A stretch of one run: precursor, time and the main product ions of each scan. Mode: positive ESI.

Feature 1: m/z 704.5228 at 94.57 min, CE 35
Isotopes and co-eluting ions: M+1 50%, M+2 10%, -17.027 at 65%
221.060 ; intensité 15
372.457 ; intensité 14
449.284 ; intensité 16
461.486 ; intensité 24
487.311 ; intensité 13
489.073 ; intensité 17
492.335 ; intensité 13
505.730 ; intensité 12
528.281 ; intensité 19
531.500 ; intensité 11
555.818 ; intensité 16
578.878 ; intensité 13
581.269 ; intensité 12
591.486 ; intensité 13
596.491 ; intensité 11
620.746 ; intensité 12
641.219 ; intensité 11
643.874 ; intensité 23
644.569 ; intensité 13
645.641 ; intensité 14
651.664 ; intensité 13
660.247 ; intensité 27
667.956 ; intensité 15
668.675 ; intensité 16
685.756 ; intensité 100
686.721 ; intensité 81
687.661 ; intensité 27
695.143 ; intensité 13

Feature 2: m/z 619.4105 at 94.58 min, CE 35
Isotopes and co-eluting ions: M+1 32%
409.247 ; intensité 8
425.291 ; intensité 100
499.507 ; intensité 3
559.495 ; intensité 4
573.296 ; intensité 4
583.469 ; intensité 7
587.338 ; intensité 3
600.726 ; intensité 18
601.519 ; intensité 89

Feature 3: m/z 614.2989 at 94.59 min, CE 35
196.935 ; intensité 11
307.227 ; intensité 13
337.333 ; intensité 12
388.867 ; intensité 12
401.393 ; intensité 12
414.996 ; intensité 14
425.295 ; intensité 9
431.411 ; intensité 10
467.549 ; intensité 9
486.498 ; intensité 11
499.785 ; intensité 11
509.402 ; intensité 17
539.602 ; intensité 10
545.442 ; intensité 10
551.309 ; intensité 11
553.477 ; intensité 31
555.346 ; intensité 17
556.614 ; intensité 10
557.526 ; intensité 11
567.737 ; intensité 46
568.793 ; intensité 26
569.498 ; intensité 12
577.692 ; intensité 16
582.742 ; intensité 9
586.441 ; intensité 9
595.511 ; intensité 100
596.509 ; intensité 69
597.422 ; intensité 31

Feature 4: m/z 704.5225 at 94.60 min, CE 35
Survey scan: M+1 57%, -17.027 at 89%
361.386 ; intensité 10
375.131 ; intensité 16
390.762 ; intensité 9
395.121 ; intensité 14
449.445 ; intensité 12
475.705 ; intensité 16
513.408 ; intensité 19
534.885 ; intensité 21
546.018 ; intensité 12
563.956 ; intensité 11
575.653 ; intensité 12
589.094 ; intensité 10
601.469 ; intensité 10
603.429 ; intensité 17
604.402 ; intensité 11
605.569 ; intensité 10
630.283 ; intensité 21
643.652 ; intensité 12
645.711 ; intensité 23
655.836 ; intensité 11
658.539 ; intensité 18
659.426 ; intensité 9
660.720 ; intensité 16
667.992 ; intensité 12
676.476 ; intensité 10
685.788 ; intensité 100
686.691 ; intensité 49
687.476 ; intensité 10

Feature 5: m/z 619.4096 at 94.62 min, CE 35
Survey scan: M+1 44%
409.306 ; intensité 8
425.315 ; intensité 71
559.570 ; intensité 7
561.690 ; intensité 4
573.500 ; intensité 3
583.536 ; intensité 5
601.366 ; intensité 100

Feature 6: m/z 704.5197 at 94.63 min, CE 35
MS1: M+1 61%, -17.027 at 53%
260.167 ; intensité 12
301.179 ; intensité 9
326.354 ; intensité 11
350.324 ; intensité 10
357.181 ; intensité 11
406.427 ; intensité 19
440.426 ; intensité 11
448.486 ; intensité 9
474.020 ; intensité 19
487.488 ; intensité 13
492.546 ; intensité 10
523.963 ; intensité 11
533.568 ; intensité 9
541.429 ; intensité 12
571.552 ; intensité 8
599.841 ; intensité 10
601.460 ; intensité 18
645.555 ; intensité 30
646.565 ; intensité 21
650.943 ; intensité 11
655.058 ; intensité 23
658.222 ; intensité 18
660.524 ; intensité 16
662.053 ; intensité 9
668.572 ; intensité 12
685.808 ; intensité 100
686.677 ; intensité 32
687.502 ; intensité 29

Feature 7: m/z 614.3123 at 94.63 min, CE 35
227.232 ; intensité 21
309.315 ; intensité 13
323.238 ; intensité 20
352.239 ; intensité 13
353.371 ; intensité 18
365.195 ; intensité 13
447.063 ; intensité 14
453.156 ; intensité 26
469.344 ; intensité 15
486.490 ; intensité 14
511.376 ; intensité 16
536.507 ; intensité 14
539.324 ; intensité 16
543.394 ; intensité 14
545.435 ; intensité 16
553.414 ; intensité 32
554.482 ; intensité 22
555.366 ; intensité 17
557.415 ; intensité 14
565.239 ; intensité 13
567.588 ; intensité 42
568.676 ; intensité 16
569.794 ; intensité 18
577.445 ; intensité 17
582.763 ; intensité 17
595.525 ; intensité 100
596.487 ; intensité 99
597.480 ; intensité 63

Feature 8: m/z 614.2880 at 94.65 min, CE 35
221.247 ; intensité 13
266.270 ; intensité 12
295.240 ; intensité 22
320.867 ; intensité 13
337.199 ; intensité 12
425.327 ; intensité 21
463.502 ; intensité 13
483.322 ; intensité 16
495.397 ; intensité 16
508.555 ; intensité 12
510.830 ; intensité 12
516.719 ; intensité 15
525.274 ; intensité 15
541.483 ; intensité 22
553.536 ; intensité 18
556.486 ; intensité 19
565.174 ; intensité 16
567.475 ; intensité 74
568.521 ; intensité 30
569.499 ; intensité 20
577.732 ; intensité 14
578.471 ; intensité 18
582.483 ; intensité 13
583.202 ; intensité 12
595.505 ; intensité 75
596.561 ; intensité 100
597.549 ; intensité 24
605.105 ; intensité 13

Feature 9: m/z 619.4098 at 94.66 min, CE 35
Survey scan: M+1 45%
409.323 ; intensité 13
425.303 ; intensité 79
451.271 ; intensité 5
531.452 ; intensité 3
559.646 ; intensité 7
561.602 ; intensité 4
566.751 ; intensité 3
573.181 ; intensité 3
573.894 ; intensité 3
583.482 ; intensité 7
600.712 ; intensité 16
601.490 ; intensité 100

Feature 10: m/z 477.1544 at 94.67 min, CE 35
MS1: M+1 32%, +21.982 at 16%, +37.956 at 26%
163.018 ; intensité 48
172.989 ; intensité 10
191.089 ; intensité 20
203.057 ; intensité 4
215.084 ; intensité 11
217.171 ; intensité 11
245.100 ; intensité 8
283.201 ; intensité 14
287.108 ; intensité 52
297.187 ; intensité 7
299.219 ; intensité 27
313.206 ; intensité 4
315.248 ; intensité 15
363.292 ; intensité 7
373.263 ; intensité 5
391.137 ; intensité 9
392.198 ; intensité 13
393.273 ; intensité 23
417.345 ; intensité 8
419.338 ; intensité 8
421.230 ; intensité 5
431.225 ; intensité 10
433.421 ; intensité 5
445.246 ; intensité 7
448.777 ; intensité 6
449.391 ; intensité 100
458.495 ; intensité 12
459.399 ; intensité 38

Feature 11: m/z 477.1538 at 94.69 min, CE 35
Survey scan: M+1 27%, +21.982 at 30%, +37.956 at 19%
163.008 ; intensité 40
173.107 ; intensité 10
191.134 ; intensité 16
202.986 ; intensité 5
215.067 ; intensité 11
217.147 ; intensité 8
229.161 ; intensité 6
245.095 ; intensité 7
271.110 ; intensité 4
283.132 ; intensité 10
287.182 ; intensité 51
297.149 ; intensité 4
299.186 ; intensité 25
313.197 ; intensité 6
315.111 ; intensité 22
363.209 ; intensité 5
365.392 ; intensité 5
375.272 ; intensité 4
389.265 ; intensité 4
391.189 ; intensité 5
392.189 ; intensité 15
393.179 ; intensité 22
417.310 ; intensité 7
419.398 ; intensité 5
431.289 ; intensité 6
445.228 ; intensité 5
449.238 ; intensité 100
459.358 ; intensité 35

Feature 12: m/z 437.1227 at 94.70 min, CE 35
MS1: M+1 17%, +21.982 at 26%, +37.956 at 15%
133.095 ; intensité 4
135.095 ; intensité 4
137.063 ; intensité 6
150.023 ; intensité 4
161.138 ; intensité 4
165.040 ; intensité 56
193.054 ; intensité 100
229.042 ; intensité 5
409.238 ; intensité 3
418.445 ; intensité 13
419.460 ; intensité 18

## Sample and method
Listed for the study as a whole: Petroselinum crispum, blank sample
Instrument: LTQ-FT (Thermo Fisher Scientific)
Sample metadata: cultivar: Paramount; treatment: cultivation shelf grown; tissue: root; organism: Petroselinum crispum
Data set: LC-MS analysis of parsley
